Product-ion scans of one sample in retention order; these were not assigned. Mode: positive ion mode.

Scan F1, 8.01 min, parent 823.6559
423.3199 999
184.0749 342
441.3317 288
424.3255 261
464.3506 99
442.3327 92
424.2631 82
423.2412 67
423.2080 56
278.2819 33
443.3391 33
442.2913 32
279.2906 30
185.0646 29

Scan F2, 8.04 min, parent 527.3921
527.3918 999
525.3622 90
203.1523 50
252.8959 43
525.5018 43
525.2570 40
199.1188 39
525.3201 37
184.8904 36
486.3167 36

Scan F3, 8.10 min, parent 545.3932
545.3918 999
216.1140 80
543.3947 65
227.1315 57
542.5248 57
215.1404 51
543.3297 49
119.0945 37
257.1531 37
388.3815 37
542.4271 36
283.1972 35
148.0870 34
410.2472 33

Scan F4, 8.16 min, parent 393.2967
149.0244 999
393.2949 327
184.0750 322
150.0267 143
281.1678 79
391.3110 74
167.0351 68
264.2765 66
145.1036 56
391.2600 56
227.1555 52
285.2575 50
125.0030 48
155.0698 41

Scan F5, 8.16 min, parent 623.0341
623.0335 999
540.0023 732
477.9928 376
475.9964 256
393.9699 256
455.9916 252
558.0147 246
415.9757 167
413.9794 140
269.9365 114
289.9498 111
478.9967 106
290.9284 104
621.3899 104

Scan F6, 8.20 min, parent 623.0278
540.0052 999
623.0363 906
477.9899 364
558.0229 296
413.9822 195
475.9815 176
541.0079 166
393.9628 165
455.9887 150
351.9593 118
415.9712 114
290.9280 102
331.9557 100
478.9790 94

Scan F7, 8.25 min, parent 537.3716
537.3706 999
495.2849 279
225.1078 150
281.1384 141
496.3028 124
495.2364 95
148.0023 75
200.9582 70
311.2886 57
256.2587 54
310.8419 52
535.4029 49
535.2819 46
492.3396 44

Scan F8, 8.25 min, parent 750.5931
413.2622 999
414.2639 267
184.0731 149
415.3166 92
301.1398 90
189.0158 60
415.2863 59
360.3188 36
417.2880 34
302.1392 24
417.3318 23
411.2739 21

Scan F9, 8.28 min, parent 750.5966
413.2639 999
184.0741 472
414.2690 241
415.2899 115
360.3140 58
301.1360 46
415.2234 37
417.3051 34
411.3063 33
200.9490 32
185.0811 29
441.2618 27
189.0159 27
158.9621 27

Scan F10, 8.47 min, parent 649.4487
649.4419 999
647.4565 182
349.2416 154
333.2337 146
646.4744 143
200.9552 138
335.2582 127
310.9276 102
335.2285 91
351.2401 89
336.2604 81
581.4334 76
337.1790 74
443.3024 69

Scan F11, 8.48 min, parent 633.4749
631.4796 999
226.9467 908
631.4098 739
375.2149 729
630.4147 547
362.8402 388
630.5116 361
294.8776 351
316.2722 348
190.9297 341
226.8810 314
158.9644 294
271.2611 283
332.2457 283

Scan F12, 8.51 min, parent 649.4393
649.4476 999
647.4277 573
333.2342 519
443.3084 232
321.1795 171
334.2519 149
347.2186 135
349.2354 131
337.1774 123
245.1536 121
335.2664 112
339.1945 105
335.2401 97
350.2300 87

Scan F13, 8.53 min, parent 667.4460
200.9546 999
158.9585 485
665.4610 447
226.9567 419
665.4149 316
279.2398 275
355.1819 259
664.5464 223
665.3599 223
664.4935 219
202.9617 214
127.0380 192
357.2029 192
242.9261 183

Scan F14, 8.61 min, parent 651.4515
651.4559 999
649.4299 846
349.2368 465
648.4237 365
333.2344 278
339.1869 204
351.2525 190
174.9502 182
335.2452 180
334.2535 126
226.9500 123
209.1086 118
249.1225 117
200.9567 108

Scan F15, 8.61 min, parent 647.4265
647.4304 999
645.4653 301
333.2408 287
349.2342 248
645.3900 179
645.4310 177
184.0782 134
347.2146 131
337.1784 123
158.9675 118
334.2440 109
331.2103 98
347.1813 96
351.2444 90

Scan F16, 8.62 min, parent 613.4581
613.4568 999
283.2077 49
216.1412 49
611.4377 49
611.3869 46
218.9240 33
215.1461 33
283.2700 32
107.0901 31
159.1241 31
301.2058 27
311.3003 26
255.2436 25
130.9645 25

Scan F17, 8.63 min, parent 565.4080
565.4059 999
226.9541 324
225.1103 214
158.9625 211
281.1419 121
563.4229 83
134.9986 58
563.3046 53
287.1571 49
158.9391 47
310.2838 46
563.4811 44
341.2657 42
282.2655 41

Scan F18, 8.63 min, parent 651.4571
651.4581 999
649.4381 636
349.2304 328
648.4366 254
648.4755 240
333.2353 216
351.2458 209
209.1167 198
340.1967 165
350.2370 153
321.1810 151
337.1755 147
174.9525 137
339.1917 129

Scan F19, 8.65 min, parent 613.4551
613.4565 999
200.9506 110
257.2261 99
135.0019 87
134.9803 81
611.4152 79
180.0735 71
148.0875 68
177.1225 65
360.1875 60
283.2676 59
611.3775 59
610.4295 56
147.0722 54

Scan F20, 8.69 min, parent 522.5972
522.5947 999
184.8912 42
225.1155 41
270.3149 37
481.3720 34
252.8708 31
519.4364 31
135.0125 29
447.4726 29
455.3524 27
487.3930 26
299.3511 26
184.0694 25
449.3308 25

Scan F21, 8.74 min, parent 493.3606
493.3627 999
455.3243 87
184.8946 83
451.3434 51
453.3266 49
491.3718 45
222.2227 43
454.7979 37
102.0933 30
177.0952 29
487.7866 29
188.9739 29
218.9323 28
137.1286 28

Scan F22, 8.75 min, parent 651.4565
651.4648 999
649.4443 314
333.2416 203
349.2323 192
339.1951 144
200.9602 136
648.4959 100
226.9552 100
649.3819 94
648.4171 72
310.9294 71
351.2424 69
244.9810 68
209.1167 65

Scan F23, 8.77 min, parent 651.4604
651.4563 999
649.4613 279
649.4390 267
174.9511 149
648.4791 116
339.1874 110
349.2248 103
350.2401 99
119.0924 81
333.2419 80
244.9739 78
200.9565 74
617.5069 72
618.4122 66

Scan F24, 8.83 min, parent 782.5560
184.0732 999
146.9843 290
226.9538 147
599.4783 127
310.9293 120
598.5496 117
723.4933 107
778.5620 100
600.5096 86
200.9531 76
577.5138 72
724.4735 69
164.9985 64
443.3302 60

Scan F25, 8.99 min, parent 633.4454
333.2384 999
633.4474 819
631.4866 293
226.9537 225
631.4434 175
334.2441 123
349.2323 122
335.2495 116
331.2246 84
337.2361 81
336.2555 71
158.9642 63
321.2333 63
209.1171 63

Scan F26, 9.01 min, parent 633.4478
333.2356 999
633.4489 972
631.4705 227
226.9512 221
334.2340 178
158.9653 131
349.2353 119
331.2213 107
335.2443 94
321.1809 55
630.4645 25
350.2486 24
337.2297 23
226.8778 21

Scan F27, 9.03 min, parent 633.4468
333.2388 999
633.4448 985
226.9510 220
334.2446 219
631.4885 170
631.4398 86
349.2382 85
158.9666 66
335.2490 58
321.1826 57
339.1966 34
630.4296 30
209.1116 24
631.3613 23

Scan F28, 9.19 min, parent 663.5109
663.5178 999
661.4952 215
351.2459 163
363.2349 160
226.9495 148
263.1653 127
200.9442 114
361.1768 107
660.5009 95
252.8713 83
343.2088 68
184.8919 66
158.9637 61
333.2396 58

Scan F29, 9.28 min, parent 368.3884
368.3874 999
184.8924 93
147.1132 73
135.1221 70
145.1013 61
187.1279 50

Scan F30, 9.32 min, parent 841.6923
841.6900 999
226.9521 830
839.6635 547
200.9504 270
293.2089 209
158.9651 177
226.9042 162
319.2293 152
291.2011 127
587.4574 127
362.9282 116
585.4351 107
613.4716 97
321.2398 95

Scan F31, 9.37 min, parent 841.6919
226.9519 999
841.6849 936
839.6799 658
362.9278 230
585.4432 165
293.2090 159
158.9661 154
184.0732 133
587.4680 102
336.9321 96
839.5696 96
200.9526 94
319.2149 71
97.0875 70

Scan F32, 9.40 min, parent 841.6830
841.6873 999
226.9513 835
839.6684 518
362.9242 241
293.2083 202
200.9531 197
587.4636 156
158.9591 153
585.4353 130
294.9405 117
430.9094 109
613.4573 100
319.2090 95
611.4626 93

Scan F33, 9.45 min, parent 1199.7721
1199.7795 999
226.9512 148
226.9293 63
1197.7787 62
379.9214 50
430.9081 41
1197.6953 41
869.7691 39
216.9040 37
420.8777 35
930.4884 34
352.8976 32
190.9157 32
316.9255 32

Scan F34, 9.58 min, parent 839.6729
226.9516 999
839.6769 936
291.1914 362
430.9109 295
158.9660 257
362.9193 253
585.4390 247
319.2236 198
294.9407 172
498.8964 157
587.4509 133
293.2003 109
559.4441 102
200.9496 99

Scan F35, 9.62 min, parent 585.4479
585.4482 999
216.9229 99
583.4165 65
158.9672 55
529.3840 54
200.9497 51
226.9537 50
134.9991 49
331.2237 46
331.1764 45

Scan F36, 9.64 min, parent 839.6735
226.9525 999
839.6780 968
362.9268 265
291.1942 238
430.9169 212
585.4406 155
158.9681 115
292.2021 115
293.2092 115
611.4737 99
587.4727 96
583.4256 82
294.9217 76
586.4641 73

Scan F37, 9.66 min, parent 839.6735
839.6787 999
226.9537 625
291.1936 307
362.9270 210
585.4525 202
293.2062 149
430.9122 109
158.9647 101
294.9369 64
292.1954 64
583.4486 63
226.8942 57
837.6482 54
557.3937 53

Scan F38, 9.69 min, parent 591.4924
591.4951 999
589.4760 481
333.2384 424
335.2580 199
334.2369 192
336.2569 92
589.3757 82
216.9184 78
184.8902 64
200.9570 60
148.9389 58
200.9379 58
218.9123 55
588.4224 55

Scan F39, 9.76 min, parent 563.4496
563.4464 999
226.9500 663
158.9626 385
293.2094 93
561.4425 75
216.9349 65
185.8877 62
561.3829 60
196.0909 58

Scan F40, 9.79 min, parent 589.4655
589.4648 999
333.2335 155
158.9633 119
587.4826 101
547.3412 82
218.9209 73
587.4349 66
305.1680 57
200.9578 51
395.1512 47
298.9410 46

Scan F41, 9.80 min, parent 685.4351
685.4347 999

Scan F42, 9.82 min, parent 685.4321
685.4321 999

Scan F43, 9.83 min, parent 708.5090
495.2635 999
551.3250 850
607.3837 741
608.3931 474
663.4499 471
552.3301 452
496.2658 347
439.2034 248
664.4500 244
495.1876 187
200.9538 179
226.9483 177
607.3082 130
663.3790 121

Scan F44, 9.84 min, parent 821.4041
685.4344 999
686.4346 502
226.9533 159
687.4316 113
685.3236 73
158.9638 63
135.0044 33
412.8448 33
542.2539 31
216.9277 31
685.2745 31
218.9076 29
200.9530 28
378.9157 27

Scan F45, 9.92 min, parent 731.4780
687.4434 999
686.4281 513
226.9494 317
688.4424 221
607.3954 80
200.9565 72
158.9602 70
686.3442 62
689.4626 59
728.4817 59
324.8840 48
728.5267 45
729.6314 44
687.2667 42

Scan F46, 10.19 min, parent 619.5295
619.5269 999
617.5132 974
333.2375 898
540.0081 635
331.9426 225
539.9048 206
413.9879 196
476.0006 180
335.2571 172
477.9987 172
617.3350 149
334.2404 146
335.2175 141
200.9463 139

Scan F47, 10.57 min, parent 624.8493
622.0308 999
158.9655 174
539.9968 165
216.9236 163
623.0369 157
226.9499 152
477.9931 87
200.9508 78
558.0193 77
475.9885 70
621.9050 63
582.3087 59
351.9630 58
333.9647 51

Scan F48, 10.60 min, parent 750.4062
709.3810 999
711.3840 489
710.3813 414
712.3770 144
226.9512 135
270.9819 64
216.9246 59
748.5533 54
713.3739 49
135.0096 48
750.4032 45
710.2686 42
709.2042 40
693.3297 34

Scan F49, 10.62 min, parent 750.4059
709.3791 999
711.3774 687
710.3784 461
712.3868 164
709.2471 84
226.9539 62
694.3434 54
710.2868 54
693.3379 47
713.3850 43
748.5836 35
135.0058 35
711.2232 33
226.9179 29

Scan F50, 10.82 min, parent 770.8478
226.9492 999
362.9246 202
158.9711 129
226.9068 80
430.9223 73
294.9356 73
200.9421 57
705.6236 48
227.9532 42
362.8608 31
498.8958 29
298.0171 28
281.0341 27
768.5954 24

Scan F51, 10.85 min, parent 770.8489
226.9506 999
362.9273 153
158.9641 121
362.8936 62
430.9158 59
227.9542 41
498.8704 25
200.9520 22
431.8829 22
705.6063 21
294.9351 20
566.8837 20

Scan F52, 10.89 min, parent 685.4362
158.9637 999
226.9567 766
619.5315 745
301.2055 275
683.3785 254
683.6007 254
216.9212 240
458.8047 237
619.4109 233
683.5593 233

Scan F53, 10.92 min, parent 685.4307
685.4363 999
619.5296 168
226.9484 119
619.4680 72
621.5309 67
301.2198 59
683.5737 59
359.1566 53
149.0210 49
619.3646 49

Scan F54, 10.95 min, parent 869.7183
869.7299 999
226.9468 522
321.2402 198
867.7148 181
270.9795 160
362.9252 131
615.4755 111
613.4756 105
158.9637 90
322.2389 81
616.5042 75
293.1913 74
613.5228 73
614.4863 72

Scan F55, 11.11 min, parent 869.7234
869.7216 999
867.7060 572
226.9498 318
321.2425 199
615.4886 133
613.4799 119
319.2294 101
549.4875 96
615.4243 92
362.9050 90
322.2473 84
293.1978 78
571.4693 73
587.4374 72

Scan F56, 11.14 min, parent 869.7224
869.7235 999
867.6989 516
226.9561 219
319.2195 177
321.2354 158
615.5039 127
293.2075 124
867.6088 102
613.4775 92
585.4293 79
550.4863 73
362.9138 64
294.9473 62
587.4700 60

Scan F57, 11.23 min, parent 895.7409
895.7451 999
893.7245 618
226.9507 366
319.2194 208
293.2140 163
321.2320 138
641.5154 132
893.6229 131
613.4814 124
642.5112 94
489.9008 81
351.0001 78
227.9670 74
352.9053 72

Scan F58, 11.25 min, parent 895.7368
895.7309 999
893.7306 515
226.9494 257
319.2255 158
216.9245 156
614.4907 131
615.4877 125
321.2321 120
611.4534 113
615.4397 102
613.4641 90
641.4960 84
218.9226 80
322.2374 79

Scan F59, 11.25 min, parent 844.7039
841.6859 999
844.7005 800
842.6909 714
293.2103 424
587.4721 281
226.9478 211
613.4915 207
319.2243 171
294.2232 147
585.4394 144
588.4240 140
158.9662 118
321.2397 107
589.4872 96

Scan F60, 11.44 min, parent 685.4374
685.4429 999
226.9559 96
226.9045 72
347.0181 62
264.2855 58
158.9619 57
682.6312 53
135.0065 48
242.1048 45
683.5613 43

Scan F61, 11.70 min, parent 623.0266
540.0009 999
475.9717 352
226.9583 322
158.9579 303
477.9893 278
539.9416 273
311.2980 254
371.9261 237
311.9522 229
353.9513 226
289.9473 221
455.9858 216
413.9500 213
280.9971 207

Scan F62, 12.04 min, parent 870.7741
226.9508 999
158.9622 179
294.9359 168
362.9269 159
867.7120 120
868.7211 113
430.8947 113
200.9489 112
321.2312 67
319.2018 61
227.9579 60
255.9859 54
867.6412 53
270.9547 51

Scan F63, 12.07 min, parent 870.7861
226.9509 999
362.9272 193
227.9626 189
868.7274 181
867.7085 180
294.9425 173
158.9556 172
870.7772 157
200.9571 139
362.9046 113
868.6920 96
270.9769 89
336.9387 88
319.2245 81

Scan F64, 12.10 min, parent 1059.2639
226.9523 999
430.9092 273
447.8975 259
158.9607 204
362.9327 202
379.9214 146
498.9017 142
515.8799 130
583.8876 114
294.9490 92
430.8777 92
719.8381 83
446.8934 81
482.8717 75

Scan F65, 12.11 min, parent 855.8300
226.9535 999
158.9700 220
362.9203 202
447.9050 190
243.9426 163
294.9418 143
378.9023 138
200.9549 125
430.9085 122
134.9996 110
311.9359 90
227.9469 67
379.8864 66
270.9759 60

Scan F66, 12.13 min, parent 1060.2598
1060.2571 999
226.9557 589
447.9022 135
515.8999 88
243.9446 84
362.9233 84
158.9634 79
226.8950 79
514.8907 79
430.9024 77
200.9465 71
379.9141 70
583.8587 67
378.9133 61

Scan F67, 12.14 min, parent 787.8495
226.9513 999
184.0760 408
200.9491 215
243.9417 149
158.9635 127
294.9405 125
310.9324 121
135.0045 106
447.8960 100
242.9433 100
378.9166 95
379.9235 83
404.9196 83
227.9540 82

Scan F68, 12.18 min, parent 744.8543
200.9536 999
336.9237 280
226.9540 260
201.9616 76
404.9167 69
158.9709 60
184.0772 58
337.9268 39
446.9101 33
677.4660 29
362.9255 29
404.8663 28
270.9750 26
226.8676 25

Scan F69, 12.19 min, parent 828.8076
226.9531 999
184.0732 735
216.9227 301
352.9066 202
420.8821 181
362.9224 174
218.9277 144
158.9659 132
336.9290 119
488.8653 111
422.8753 90
354.8990 83
430.9035 83
560.2488 82

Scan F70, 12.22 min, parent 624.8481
226.9517 999
622.0266 749
216.9256 543
158.9644 532
200.9548 348
539.9983 178
218.9201 171
623.0239 152
352.8939 101
477.9931 86
336.9267 84
560.2573 83
477.9695 75
227.9583 66

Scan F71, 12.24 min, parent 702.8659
226.9521 999
158.9646 199
184.0748 184
362.9267 128
227.9564 43
430.9073 43
294.9386 41

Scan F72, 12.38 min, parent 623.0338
540.0051 999
623.0365 872
477.9847 315
558.0203 258
455.9854 185
475.9888 171
393.9705 163
413.9738 160
415.9744 157
541.0076 138
331.9450 110
351.9598 108
353.9604 84
539.9201 82

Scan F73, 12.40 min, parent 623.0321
623.0306 999
540.0042 863
477.9914 434
558.0207 291
455.9883 235
475.9907 173
393.9639 159
331.9510 143
541.0090 120
415.9693 110
351.9578 106
413.9805 104
290.9268 86
457.9854 84

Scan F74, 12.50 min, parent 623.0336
540.0059 999
623.0330 848
477.9897 413
558.0154 351
475.9934 288
393.9701 241
455.9859 222
331.9536 162
413.9813 157
541.0094 135
415.9719 121
351.9594 105
289.9412 86
269.9377 68

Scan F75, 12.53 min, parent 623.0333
540.0056 999
623.0323 877
477.9872 411
558.0134 321
393.9693 251
475.9917 231
455.9841 197
415.9747 165
413.9746 164
331.9545 133
289.9450 125
351.9629 112
541.0084 106
125.9951 68

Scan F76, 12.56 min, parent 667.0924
622.0207 999
623.0416 139
623.0005 127
393.9511 92
558.0326 78
621.8076 78
539.9913 76
621.9260 66
416.9341 64
269.9195 62
189.1705 60
301.0217 60
329.9679 54
231.9248 53

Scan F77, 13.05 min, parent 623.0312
540.0071 999
623.0323 951
477.9886 517
558.0182 350
455.9884 277
475.9957 265
393.9708 241
413.9804 197
415.9721 148
351.9600 137
541.0048 126
289.9407 85
331.9566 84
125.9920 64

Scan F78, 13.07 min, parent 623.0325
540.0062 999
623.0330 910
477.9880 367
558.0189 296
393.9705 213
475.9955 206
455.9846 200
331.9561 134
413.9784 134
541.0057 111
415.9748 95
351.9593 75
289.9438 67
457.9796 60

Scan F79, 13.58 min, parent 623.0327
540.0045 999
623.0331 963
477.9912 469
558.0179 349
393.9697 285
475.9956 220
455.9874 206
415.9742 151
413.9759 141
331.9534 137
351.9605 118
541.0085 115
457.9856 82
289.9417 79

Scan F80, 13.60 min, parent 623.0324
540.0065 999
623.0312 824
477.9907 363
558.0153 336
393.9706 236
475.9924 219
455.9894 217
413.9798 146
331.9550 144
415.9737 133
541.0054 104
351.9601 95
289.9449 75
287.9498 72

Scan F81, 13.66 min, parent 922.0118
922.0150 999
301.1507 102
644.0107 50

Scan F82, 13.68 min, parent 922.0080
922.0152 999
301.1371 60
115.0365 49
831.5402 45
301.2142 43

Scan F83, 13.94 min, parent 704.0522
644.0099 999
645.0034 166
602.0341 154
643.9175 91
622.0366 88
641.0112 52

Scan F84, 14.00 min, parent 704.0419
644.0056 999
645.0052 201
602.0100 152
646.0112 79
601.9692 70
644.9633 55

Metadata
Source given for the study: animalia
Mass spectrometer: maXis
Preparation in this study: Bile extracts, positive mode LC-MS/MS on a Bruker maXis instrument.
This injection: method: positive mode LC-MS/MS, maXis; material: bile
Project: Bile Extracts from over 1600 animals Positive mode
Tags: Bile Acids, Animals, Bile Salts
Accession: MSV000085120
